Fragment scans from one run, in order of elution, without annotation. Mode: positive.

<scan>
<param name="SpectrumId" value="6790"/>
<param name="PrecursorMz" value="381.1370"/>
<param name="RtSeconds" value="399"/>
<mz>70.0678 84.0844 98.0669 126.0624 148.0588 187.1116 237.1589 252.0918 284.1610 324.1230</mz>
<rel>25 17 25 25 17 33 55 100 41 25</rel>
</scan>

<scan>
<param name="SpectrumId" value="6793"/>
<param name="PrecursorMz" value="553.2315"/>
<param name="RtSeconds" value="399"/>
<mz>74.0638 97.0302 173.0982 237.0117 329.0522 391.0127 407.1850 409.0160 465.0419 483.0531</mz>
<rel>4 14 7 58 49 11 9 7 22 100</rel>
</scan>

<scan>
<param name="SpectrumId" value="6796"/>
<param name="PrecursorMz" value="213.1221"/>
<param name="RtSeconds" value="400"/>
<mz>70.0690 116.0714</mz>
<rel>100 6</rel>
</scan>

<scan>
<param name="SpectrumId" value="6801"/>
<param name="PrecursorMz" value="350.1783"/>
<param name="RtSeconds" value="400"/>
<mz>85.0289 89.0616 111.0491 129.0589 138.0546 171.0705 213.0806 253.0768 255.0882 332.2002</mz>
<rel>100 26 26 52 26 26 26 26 26 39</rel>
</scan>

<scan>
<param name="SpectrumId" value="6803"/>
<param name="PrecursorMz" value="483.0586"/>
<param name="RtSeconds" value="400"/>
<mz>97.0302 194.9992 237.0117 329.0573 391.0071 409.0217 465.0480 483.0593</mz>
<rel>54 4 100 50 16 3 13 77</rel>
</scan>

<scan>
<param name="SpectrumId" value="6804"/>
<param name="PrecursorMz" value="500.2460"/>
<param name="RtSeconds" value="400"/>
<mz>97.0315 114.0951 184.0773 237.0074 329.0547 354.2378 391.0182 455.3382 465.0450 483.0562</mz>
<rel>37 7 7 70 45 10 10 17 28 100</rel>
</scan>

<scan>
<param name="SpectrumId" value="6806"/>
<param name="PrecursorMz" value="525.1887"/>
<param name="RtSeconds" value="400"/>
<mz>70.0678 114.0590 283.1126 365.1110 393.1385 411.1304 436.1848 503.2363 508.1661 525.1843</mz>
<rel>4 4 7 7 7 11 19 11 15 100</rel>
</scan>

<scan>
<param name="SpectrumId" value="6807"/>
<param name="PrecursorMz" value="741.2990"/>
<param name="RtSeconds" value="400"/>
<mz>204.0762 272.1573 288.1594 300.1882 316.1476 436.1819 520.2014 525.2230 723.2830 741.2925</mz>
<rel>4 8 4 4 12 8 8 12 8 100</rel>
</scan>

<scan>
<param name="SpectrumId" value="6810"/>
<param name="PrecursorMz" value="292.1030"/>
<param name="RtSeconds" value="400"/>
<mz>57.0744 70.0654 85.0639 100.0796 127.0330 128.0789 171.9961 194.1033 253.1191 275.1745</mz>
<rel>50 50 100 100 100 100 100 100 100 100</rel>
</scan>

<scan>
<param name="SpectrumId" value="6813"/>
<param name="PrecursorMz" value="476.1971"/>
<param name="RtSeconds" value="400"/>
<mz>84.0843 86.0648 129.1019 133.0889 147.1197 200.1087 202.0675 244.0751 249.1041 362.1631</mz>
<rel>28 28 42 28 28 28 56 42 100 42</rel>
</scan>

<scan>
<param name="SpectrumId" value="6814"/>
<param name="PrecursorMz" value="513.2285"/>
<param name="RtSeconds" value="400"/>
<mz>70.0654 116.0743 173.0907 212.1052 295.1403 323.1267 327.1633 352.1565 380.1435 398.1668</mz>
<rel>21 28 34 33 27 44 100 39 71 43</rel>
</scan>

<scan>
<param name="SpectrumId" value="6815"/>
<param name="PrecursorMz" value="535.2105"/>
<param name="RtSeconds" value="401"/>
<mz>173.0907 258.1045 309.1134 323.1267 327.1633 380.1709 406.1674 438.1561 513.2151 517.1990</mz>
<rel>7 7 10 7 10 10 100 17 13 57</rel>
</scan>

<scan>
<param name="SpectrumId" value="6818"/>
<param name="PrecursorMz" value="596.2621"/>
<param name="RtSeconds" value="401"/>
<mz>75.0490 207.0842 217.1117 270.0631 333.1329 359.1395 379.1633 450.2068 578.2245 594.2703</mz>
<rel>26 26 26 26 26 39 75 100 39 39</rel>
</scan>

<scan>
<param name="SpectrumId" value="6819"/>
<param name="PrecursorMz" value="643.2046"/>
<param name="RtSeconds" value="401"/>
<mz>120.0841 168.0657 185.0890 204.0861 258.1180 450.2008 492.2007 497.1953 596.2588 643.2010</mz>
<rel>5 5 5 5 9 14 9 9 9 100</rel>
</scan>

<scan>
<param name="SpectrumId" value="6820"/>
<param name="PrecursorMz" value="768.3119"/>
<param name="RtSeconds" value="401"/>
<mz>103.0508 126.0608 204.0901 231.0995 317.1252 335.1443 434.1706 538.2098 643.2047 643.3651</mz>
<rel>21 21 34 46 28 100 78 21 28 21</rel>
</scan>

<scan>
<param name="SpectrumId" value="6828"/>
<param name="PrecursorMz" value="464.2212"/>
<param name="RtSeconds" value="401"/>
<mz>70.0654 127.0329 216.0879 239.0973 257.1120 275.1208 310.1741 387.1428 405.1426 464.2206</mz>
<rel>9 9 11 11 14 15 9 11 100 28</rel>
</scan>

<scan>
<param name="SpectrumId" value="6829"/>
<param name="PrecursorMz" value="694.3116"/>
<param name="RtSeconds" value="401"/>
<mz>82.0657 125.0718 152.0712 187.1133 200.0529 257.1165 303.1167 392.2025 405.1483 489.2121</mz>
<rel>9 14 14 19 14 14 41 100 14 66</rel>
</scan>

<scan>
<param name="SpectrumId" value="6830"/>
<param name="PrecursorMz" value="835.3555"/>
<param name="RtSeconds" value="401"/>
<mz>245.1167 392.1942 456.2047 513.2213 534.2299 563.2516 591.2421 667.2935 694.3004 817.3349</mz>
<rel>4 7 37 10 22 13 100 14 65 16</rel>
</scan>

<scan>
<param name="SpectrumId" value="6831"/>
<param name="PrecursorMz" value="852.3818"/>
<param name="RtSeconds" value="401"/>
<mz>380.1433 456.1988 513.2148 534.2202 563.2482 591.2524 667.2863 817.3389 835.3390</mz>
<rel>2 17 5 9 2 30 8 9 100</rel>
</scan>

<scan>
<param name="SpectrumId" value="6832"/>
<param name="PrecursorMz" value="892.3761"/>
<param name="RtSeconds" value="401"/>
<mz>380.1598 456.2078 513.2085 534.2202 570.2468 591.2455 688.2964 817.3389 835.3349 874.3647</mz>
<rel>9 19 26 19 9 71 9 37 100 14</rel>
</scan>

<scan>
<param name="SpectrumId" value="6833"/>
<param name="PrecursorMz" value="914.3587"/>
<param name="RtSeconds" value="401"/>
<mz>523.1473 817.3349 874.3730 892.2146 892.3699 896.3708 911.4791</mz>
<rel>50 75 50 50 100 50 50</rel>
</scan>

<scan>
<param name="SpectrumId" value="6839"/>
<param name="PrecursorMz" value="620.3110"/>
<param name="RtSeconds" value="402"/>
<mz>241.1225 264.1356 324.1556 407.1876 523.2407 552.2634 570.2638 584.2889 602.2892 620.3141</mz>
<rel>7 2 2 2 2 2 4 10 100 19</rel>
</scan>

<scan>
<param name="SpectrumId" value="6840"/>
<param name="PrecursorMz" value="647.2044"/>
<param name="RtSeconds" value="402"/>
<mz>221.1096 302.1292 323.1318 332.1359 350.1604 421.1921 463.2010 567.2510 602.2823 620.3316</mz>
<rel>10 7 7 7 7 100 13 45 29 10</rel>
</scan>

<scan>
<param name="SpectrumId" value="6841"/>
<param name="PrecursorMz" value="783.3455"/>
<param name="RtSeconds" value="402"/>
<mz>160.0974 170.0811 188.0931 250.0898 419.1556 421.1979 567.2543 606.2410 647.2632 765.2499</mz>
<rel>81 20 20 20 100 51 31 31 31 31</rel>
</scan>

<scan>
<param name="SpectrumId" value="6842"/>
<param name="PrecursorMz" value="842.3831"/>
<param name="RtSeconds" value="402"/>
<mz>170.0738 231.1380 347.1822 418.2154 550.2640 606.2445 655.2820 783.3583 824.3527 842.3764</mz>
<rel>4 13 9 13 13 9 17 9 13 100</rel>
</scan>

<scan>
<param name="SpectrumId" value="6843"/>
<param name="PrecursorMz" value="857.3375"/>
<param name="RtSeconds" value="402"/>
<mz>842.3560</mz>
<rel>100</rel>
</scan>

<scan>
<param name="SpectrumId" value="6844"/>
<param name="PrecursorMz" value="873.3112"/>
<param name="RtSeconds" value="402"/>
<mz>855.3345 857.3249 873.3016</mz>
<rel>3 100 88</rel>
</scan>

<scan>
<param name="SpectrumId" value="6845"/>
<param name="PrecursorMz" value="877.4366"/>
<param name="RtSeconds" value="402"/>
<mz>439.1950 635.3241 663.2958 691.1790 700.1895 740.1522 833.2935 859.3710 873.3182 873.4968</mz>
<rel>8 8 8 8 8 8 8 8 100 17</rel>
</scan>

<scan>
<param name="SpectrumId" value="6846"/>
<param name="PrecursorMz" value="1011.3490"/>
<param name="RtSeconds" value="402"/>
<mz>257.1121 275.1233 293.1327 465.1659 483.1794 641.1926 659.1908 803.2548 993.3168 1011.3439</mz>
<rel>23 32 100 18 17 33 14 13 58 3</rel>
</scan>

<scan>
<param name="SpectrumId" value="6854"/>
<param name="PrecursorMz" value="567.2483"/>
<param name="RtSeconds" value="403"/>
<mz>201.0879 203.1016 221.1096 284.1324 302.1341 350.1525 403.1850 421.1893 463.2010 513.2150</mz>
<rel>16 26 22 5 7 32 5 100 14 8</rel>
</scan>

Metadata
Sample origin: Haliotis discus hannai
Instrument: ABI Sciex 5600 TripleTOF
Sample: acclimation: 30 °C for 62 days; treatment: 31 °C acute heat for 3 hours; material: hepatopancreas; method: positive ion mode, HILIC; chromatography: HILIC; Acquity UPLC BEH Amide (100 x 2.1mm, 1.7µm); heat exposure: group H exposure to 31°C for 3hours
Project: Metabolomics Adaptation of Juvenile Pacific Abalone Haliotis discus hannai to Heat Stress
